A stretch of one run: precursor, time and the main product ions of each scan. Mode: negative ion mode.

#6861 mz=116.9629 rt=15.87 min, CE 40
99.9258   100

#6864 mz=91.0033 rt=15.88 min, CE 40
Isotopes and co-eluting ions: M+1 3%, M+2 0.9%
65.0139   100 / 60.3508   59 / 61.5702   49

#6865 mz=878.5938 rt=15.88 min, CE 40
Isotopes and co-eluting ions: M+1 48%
798.3195   100 / 488.0173   96 / 223.2367   86 / 402.9010   81 / 116.9296   79 / 227.8593   78 / 121.1600   74

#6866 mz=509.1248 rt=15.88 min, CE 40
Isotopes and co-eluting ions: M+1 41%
79.9570   100 / 99.9254   58 / 509.1236   30 / 177.9393   17 / 162.9151   16 / 173.9445   15 / 177.9032   15 / 101.9519   15 / 278.2391   15 / 50.8966   14

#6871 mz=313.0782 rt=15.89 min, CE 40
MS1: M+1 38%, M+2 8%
91.0218   100 / 93.0014   44 / 74.9902   40 / 115.9206   5 / 300.3167   5 / 154.0022   5 / 100.9331   4 / 53.0748   4 / 116.9291   4 / 197.7823   4

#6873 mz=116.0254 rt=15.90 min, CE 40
99.9258   100

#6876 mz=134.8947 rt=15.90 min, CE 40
134.8947   100 / 99.9258   9

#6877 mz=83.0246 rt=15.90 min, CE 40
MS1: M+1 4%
83.0247   100 / 66.9585   1 / 68.0011   1 / 71.0764   1

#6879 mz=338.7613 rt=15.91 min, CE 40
199.8519   100 / 183.0116   85 / 175.9076   22 / 58.0513   20

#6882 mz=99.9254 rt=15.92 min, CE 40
99.9258   100 / 97.9313   6 / 83.9301   1

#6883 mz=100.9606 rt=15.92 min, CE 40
100.9608   100 / 83.9304   7

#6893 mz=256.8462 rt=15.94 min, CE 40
116.9287   100 / 99.9256   7

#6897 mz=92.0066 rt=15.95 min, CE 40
65.0140   100

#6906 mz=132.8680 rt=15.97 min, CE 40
132.8680   100 / 97.9312   3 / 65.0139   3 / 106.0413   1 / 67.0295   1 / 92.0810   1

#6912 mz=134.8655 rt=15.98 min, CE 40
134.8659   100 / 99.9257   57

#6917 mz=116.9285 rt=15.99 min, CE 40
116.9286   100 / 99.9258   37

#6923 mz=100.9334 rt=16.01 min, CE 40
100.9334   100 / 83.9306   2

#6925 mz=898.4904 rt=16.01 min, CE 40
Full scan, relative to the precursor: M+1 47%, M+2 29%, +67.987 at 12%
116.9287   100 / 99.9258   7

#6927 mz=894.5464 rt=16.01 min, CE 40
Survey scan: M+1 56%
112.9855   100 / 114.9338   24 / 398.8549   18 / 813.7081   17 / 468.0965   15 / 401.0581   14

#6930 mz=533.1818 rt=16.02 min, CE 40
377.6548   100 / 397.2539   93 / 71.0877   93 / 155.9207   83

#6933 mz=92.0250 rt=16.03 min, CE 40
65.0139   100 / 92.0250   63

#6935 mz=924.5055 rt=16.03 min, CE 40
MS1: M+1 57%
116.9286   100 / 99.9258   5

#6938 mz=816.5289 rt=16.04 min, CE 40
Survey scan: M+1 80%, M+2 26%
279.2324   100 / 78.9583   81 / 330.2065   73 / 735.0433   71 / 523.4255   62 / 141.9130   59 / 125.8613   57 / 88.1037   57

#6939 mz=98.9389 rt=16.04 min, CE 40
98.9389   100 / 78.9588   2

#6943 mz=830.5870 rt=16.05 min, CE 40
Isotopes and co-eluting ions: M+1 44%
279.2320   100 / 283.2665   32 / 281.2481   30 / 78.9588   18 / 743.3088   17 / 92.0812   16 / 789.5364   16 / 156.1337   15 / 523.3226   15 / 436.4075   15 / 366.0250   15 / 193.7888   14 / 70.9764   13 / 78.9928   13 / 260.2264   12

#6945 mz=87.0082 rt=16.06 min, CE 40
87.0087   100 / 75.2913   36

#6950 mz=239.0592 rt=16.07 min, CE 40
223.0292   100 / 91.0219   15 / 74.9902   12 / 93.0011   12 / 116.9286   6 / 149.0096   5

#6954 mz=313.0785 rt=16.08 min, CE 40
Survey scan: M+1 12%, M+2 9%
91.0217   100 / 93.0012   54 / 74.9901   41 / 115.9213   9 / 170.0105   5 / 268.1579   5 / 275.7954   5

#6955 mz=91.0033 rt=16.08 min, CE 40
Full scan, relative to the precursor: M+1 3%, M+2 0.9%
65.0140   100 / 58.9431   16

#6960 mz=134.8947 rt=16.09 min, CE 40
134.8947   100 / 99.9257   8

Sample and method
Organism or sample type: Canis lupus familiaris
Mass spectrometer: Thermo Q Exactive Orbitrap
Material: serum
Sample: chromatography: Reversed phase; ACE Excel 2 C18-PFP (100 x 2.1mm, 2um)
Data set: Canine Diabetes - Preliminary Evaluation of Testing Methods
